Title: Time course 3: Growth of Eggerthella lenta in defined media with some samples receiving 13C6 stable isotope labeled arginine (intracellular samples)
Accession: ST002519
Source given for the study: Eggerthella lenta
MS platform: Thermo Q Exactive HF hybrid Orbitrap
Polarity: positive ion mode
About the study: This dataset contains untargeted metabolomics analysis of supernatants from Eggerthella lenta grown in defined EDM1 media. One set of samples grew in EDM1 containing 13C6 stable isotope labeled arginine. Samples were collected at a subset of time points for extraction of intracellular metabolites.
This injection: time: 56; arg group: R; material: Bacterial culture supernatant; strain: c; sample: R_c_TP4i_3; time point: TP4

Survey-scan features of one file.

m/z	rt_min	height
60.0446	10.13	4.0e5
198.1769	10.13	2.4e5
196.1615	10.13	2.2e5
110.0088	10.13	1.4e5
370.8402	10.13	5.7e4
195.1231	10.13	5.2e4
172.1336	10.13	5.1e4
313.8890	10.13	3.7e4
173.1284	10.14	3.6e4
214.0671	10.15	2.6e5
142.9482	10.15	1.4e5
198.1814	10.15	1.4e5
159.0266	10.15	5.6e4
60.0446	10.17	4.2e5
107.0704	10.17	1.1e5
196.1872	10.17	5.7e4
214.0295	10.18	2.7e5
61.0399	10.18	1.6e5
119.0856	10.18	6.6e4
215.1513	10.18	4.2e4
132.1045	10.18	4.2e4
214.1122	10.19	1.6e5
214.1414	10.20	1.5e5
214.0567	10.20	7.7e4
214.0447	10.20	6.8e4
196.1794	10.22	1.5e5
159.0266	10.23	5.4e4
303.8844	10.23	4.4e4
87.0918	10.24	3.4e5
215.0806	10.24	1.0e5
126.0551	10.24	6.6e4
90.0914	10.24	4.1e4
95.0492	10.26	4.4e5
215.1046	10.26	1.2e5
60.0446	10.27	4.5e5
214.0399	10.27	7.1e4
198.1769	10.28	2.6e5
70.0653	10.28	2.4e5
494.8128	10.28	9.5e4
196.2221	10.28	5.8e4
140.9618	10.29	8.4e4
134.1177	10.29	4.3e4
214.1501	10.30	2.5e5
214.1225	10.30	1.2e5
214.0511	10.30	6.0e4
78.0422	10.30	5.4e4
118.0691	10.30	5.3e4
60.0446	10.31	3.9e5
196.1836	10.31	6.5e4
87.0918	10.32	2.4e5
272.8627	10.32	5.0e4
213.8688	10.32	4.7e4
86.0601	10.33	2.3e5
196.1560	10.33	8.0e4
196.2188	10.33	7.1e4
200.0744	10.33	6.8e4
232.1144	10.33	6.0e4
195.1228	10.33	5.7e4
132.1045	10.33	4.2e4
261.9177	10.33	3.8e4
241.0315	10.33	3.8e4
228.2323	10.33	3.6e4
95.0492	10.34	4.7e5
60.0446	10.34	4.2e5
214.1470	10.34	3.8e5
119.0857	10.34	7.4e4
239.1496	10.36	3.7e4
196.1656	10.37	3.6e5
215.0806	10.37	9.5e4
84.9598	10.38	4.9e5
88.0758	10.38	2.4e5
214.9719	10.38	2.3e5
213.2130	10.38	2.2e5
198.1955	10.40	5.6e4
214.3116	10.40	3.8e4
214.0300	10.41	2.7e5
70.0653	10.41	2.3e5
61.0399	10.41	1.8e5
214.1156	10.41	1.5e5
214.1297	10.42	7.8e4
78.0422	10.43	6.7e4
158.0194	10.44	6.0e4
214.2114	10.44	4.9e4
650.3974	10.44	4.3e4
106.0493	10.44	3.8e4
168.0162	10.45	4.1e4
200.0745	10.46	5.0e4
195.1225	10.47	4.8e4
136.9314	10.47	4.6e4
220.9343	10.47	3.6e4
518.3182	10.48	4.5e4
228.2322	10.48	4.2e4
185.0230	10.48	3.8e4
214.0603	10.50	1.3e5
214.0532	10.50	8.4e4
72.0809	10.51	5.9e5
196.1184	10.51	6.0e4
213.9750	10.51	5.5e4
60.0446	10.52	3.8e5
87.0918	10.52	2.1e5
196.1804	10.52	1.5e5
177.9580	10.52	9.2e4
196.1561	10.52	7.6e4
214.2052	10.52	6.7e4
198.1960	10.52	6.1e4
95.0492	10.53	4.9e5
120.1035	10.53	3.9e5
88.0758	10.53	2.0e5
271.9171	10.53	8.2e4
213.9677	10.53	7.1e4
204.9186	10.53	6.4e4
126.9897	10.53	5.3e4
371.3164	10.53	4.9e4
343.2124	10.53	4.4e4
650.3974	10.53	4.1e4
628.8852	10.53	3.8e4
214.0329	10.54	4.0e5
197.1680	10.54	9.6e4
88.9527	10.54	4.0e4
78.0422	10.55	5.8e4
214.0360	10.56	2.2e5
61.0399	10.56	2.1e5
70.0653	10.56	1.9e5
275.9351	10.56	4.4e4
167.0130	10.58	4.7e5
213.2072	10.58	1.1e5
214.9775	10.58	1.0e5
200.0744	10.58	6.4e4
106.0500	10.58	4.2e4
198.1769	10.59	2.5e5
88.0758	10.59	2.1e5
198.1961	10.59	6.8e4
88.0216	10.59	5.1e4
119.0856	10.60	6.9e4
214.0705	10.61	4.7e5
196.1521	10.61	5.9e4
60.0446	10.62	4.0e5
214.0500	10.62	7.3e4
214.1260	10.64	9.1e4
218.9837	10.64	4.4e4
195.1229	10.65	5.1e4
74.0601	10.66	1.9e5
218.0844	10.66	4.3e4
288.1965	10.66	3.9e4
214.1501	10.67	2.7e5
143.9970	10.67	2.7e5
196.1530	10.67	5.6e4
214.1190	10.68	1.2e5
196.1205	10.68	6.3e4
230.8902	10.68	5.6e4
562.8456	10.68	4.2e4
196.1803	10.69	1.5e5
298.8780	10.69	5.7e4
74.0984	10.69	5.0e4
214.9172	10.69	4.4e4
129.9792	10.69	3.7e4
606.8723	10.69	3.6e4
214.0569	10.71	1.3e5
60.0446	10.73	4.9e5
214.1444	10.73	3.4e5
216.0733	10.73	5.0e4
152.9474	10.73	5.0e4
291.9070	10.73	4.7e4
62.0603	10.73	3.6e4
118.0499	10.74	3.7e4
95.0492	10.75	5.4e5
97.9689	10.75	2.8e5
105.0448	10.75	2.3e5
120.0809	10.75	2.2e5
196.2203	10.75	7.1e4
159.0266	10.75	7.1e4
86.0601	10.76	2.6e5
74.0601	10.76	1.7e5
75.0999	10.76	1.4e5
200.0744	10.76	5.1e4
323.8885	10.76	4.0e4
70.0653	10.77	2.1e5
214.0673	10.78	2.7e5
88.0758	10.78	2.3e5
61.0399	10.78	1.6e5
87.0918	10.78	1.5e5
74.0601	10.79	1.9e5
120.0656	10.79	1.7e5
114.0663	10.79	1.3e5
196.1811	10.80	1.4e5
119.0857	10.82	7.1e4
214.1293	10.84	6.8e4
214.0705	10.86	5.4e5
196.1527	10.86	8.9e4
78.0423	10.86	6.9e4
119.0693	10.87	2.3e5
84.0809	10.87	1.5e5
197.1680	10.87	8.5e4
232.1144	10.87	8.3e4
159.0264	10.87	4.9e4
223.0545	10.87	4.1e4
181.9879	10.87	3.9e4
70.0653	10.88	2.1e5
198.1814	10.88	1.5e5
196.1799	10.88	1.4e5
215.0363	10.88	4.0e4
196.1616	10.90	2.2e5
215.1036	10.91	1.2e5
74.0601	10.92	2.1e5
196.1561	10.92	8.4e4
215.0774	10.92	5.9e4
143.1181	10.92	4.0e4
219.0483	10.93	4.7e4
213.8672	10.93	4.7e4
195.1229	10.93	4.6e4
120.1035	10.94	4.5e5
214.1473	10.94	4.3e5
113.9638	10.94	2.6e5
198.1770	10.94	2.6e5
120.0657	10.94	2.0e5
159.0266	10.94	5.9e4
213.9745	10.94	5.5e4
74.0985	10.94	4.8e4
74.0601	10.96	2.4e5
70.0653	10.96	2.1e5
214.1156	10.96	2.0e5
158.0350	10.96	5.5e4
151.0966	10.96	4.0e4
61.0399	10.97	2.0e5
100.0774	10.97	4.4e4
228.2326	10.97	4.3e4
216.0734	10.98	6.4e4
88.0758	10.99	2.0e5
196.1656	11.00	3.7e5
74.0601	11.01	2.4e5
214.0673	11.02	3.2e5
86.0601	11.02	2.9e5
214.0638	11.02	1.1e5
230.8902	11.02	3.8e4
158.1540	11.03	3.7e4
214.0538	11.05	6.4e4
84.9598	11.06	5.8e5
231.1108	11.06	1.8e5
213.2128	11.06	1.6e5
214.0602	11.06	1.3e5
650.3977	11.06	3.7e4
206.0668	11.06	3.7e4
90.0551	11.07	5.5e5
60.0446	11.07	4.6e5
214.0330	11.07	3.9e5
70.0653	11.07	2.2e5
61.0398	11.07	1.9e5
196.1798	11.07	1.5e5
139.9634	11.07	1.0e5
198.1956	11.07	6.7e4
78.0421	11.07	6.0e4
158.0347	11.07	5.2e4
606.8719	11.07	4.9e4
73.0890	11.07	4.1e4
139.0504	11.07	3.9e4
88.0758	11.08	2.4e5
214.1445	11.09	3.1e5
86.0601	11.10	3.0e5
220.1705	11.10	4.8e4
159.0266	11.10	4.7e4
196.1602	11.11	2.6e5
216.0737	11.11	8.1e4
196.1524	11.11	7.3e4
215.0733	11.11	4.3e4
214.1088	11.12	3.8e5
195.1226	11.12	5.1e4
84.9598	11.13	5.3e5
196.1804	11.13	1.5e5
214.0395	11.13	9.0e4
562.8462	11.13	5.2e4
196.1868	11.13	4.8e4
141.9555	11.13	3.8e4
105.0449	11.15	2.3e5
214.1192	11.15	1.6e5
101.0791	11.16	1.7e5
196.1837	11.16	6.7e4
60.0446	11.17	4.9e5
86.0601	11.17	3.5e5
61.0399	11.17	2.0e5
119.0856	11.17	8.7e4
74.0601	11.18	2.6e5
198.1769	11.18	2.1e5
196.1186	11.18	6.0e4
159.0267	11.18	5.3e4
213.8673	11.19	3.6e4
214.1471	11.20	4.1e5
70.0653	11.21	2.0e5
198.1814	11.21	1.4e5
216.0809	11.21	1.3e5
197.1686	11.21	7.6e4
78.0422	11.21	5.8e4
214.2036	11.21	5.6e4
228.2317	11.21	3.9e4
140.9973	11.21	3.8e4
93.0739	11.22	8.8e4
214.0446	11.22	8.7e4
196.1836	11.22	7.6e4
214.1401	11.22	6.8e4
198.1945	11.22	5.2e4
287.8889	11.22	5.0e4
195.1231	11.23	5.5e4
160.0311	11.23	3.7e4
198.1770	11.24	2.5e5
215.0806	11.24	1.2e5
158.0194	11.24	7.6e4
536.1664	11.24	3.8e4
72.9372	11.25	5.7e4
119.0856	11.26	7.1e4
213.9747	11.26	5.8e4
215.0351	11.26	4.7e4
214.1088	11.28	3.2e5
158.0348	11.28	6.5e4
196.1872	11.28	6.4e4
215.0764	11.28	5.5e4
98.5121	11.28	5.2e4
214.1440	11.30	2.6e5
74.0601	11.30	2.6e5
90.0551	11.31	5.5e5
60.0446	11.32	5.4e5
161.0264	11.32	3.9e4
111.0554	11.33	7.0e4
78.0422	11.34	5.8e4
60.0446	11.36	4.9e5
214.0316	11.37	4.0e5
214.1502	11.37	2.7e5
214.1227	11.38	9.1e4
132.1044	11.38	5.2e4
74.0601	11.39	3.3e5
214.1120	11.39	3.2e5
113.9638	11.39	2.6e5
196.1560	11.39	8.3e4
118.0884	11.39	4.3e4
153.1024	11.39	3.6e4
214.0352	11.40	3.0e5
88.0758	11.40	2.8e5
70.0653	11.40	2.5e5
140.1073	11.40	3.7e4
196.1606	11.42	2.4e5
215.0807	11.42	1.0e5
606.8720	11.42	6.2e4
170.1175	11.42	4.3e4
214.1091	11.43	5.2e5
214.0670	11.43	3.6e5
196.1656	11.43	3.4e5
214.0568	11.43	1.1e5
220.1705	11.43	4.3e4
147.9837	11.43	3.9e4
196.1806	11.44	1.5e5
199.9754	11.44	4.4e4
214.0637	11.45	2.2e5
114.0663	11.45	1.5e5
74.0601	11.46	2.7e5
584.8592	11.46	5.0e4
98.9614	11.46	4.0e4
60.0446	11.47	5.3e5
159.0266	11.47	5.9e4
197.1683	11.48	6.6e4
198.1814	11.49	1.7e5
74.0602	11.50	3.2e5
214.1194	11.50	1.5e5
78.0423	11.50	6.1e4
61.0399	11.51	2.5e5
214.0517	11.53	8.4e4
70.0653	11.54	2.3e5
232.1147	11.54	6.7e4
90.0551	11.55	5.8e5
105.0448	11.55	2.5e5
196.1615	11.55	2.0e5
119.0857	11.55	8.3e4
196.1178	11.55	5.2e4
220.1703	11.55	4.7e4
86.0601	11.56	3.9e5
88.0758	11.56	2.6e5
96.0444	11.56	1.1e5
196.1207	11.56	5.7e4
150.1127	11.56	3.8e4
60.0446	11.57	5.2e5
231.1299	11.57	6.6e4
214.1437	11.58	2.2e5
159.0266	11.58	5.8e4
650.3972	11.58	3.7e4
90.0551	11.59	6.1e5
214.0535	11.60	7.1e4
214.1365	11.60	7.0e4
198.1770	11.61	2.4e5
78.0422	11.61	5.5e4
214.1485	11.62	3.8e5
196.1791	11.62	1.4e5
197.1682	11.62	9.5e4
195.1232	11.62	5.6e4
540.3314	11.62	4.6e4
214.1302	11.63	7.0e4
216.0739	11.63	6.4e4
119.0856	11.63	6.1e4
73.0890	11.64	3.8e4
74.0601	11.65	3.3e5
105.0700	11.65	2.1e5
215.0772	11.65	5.8e4
159.0265	11.65	5.1e4
86.0601	11.67	4.4e5
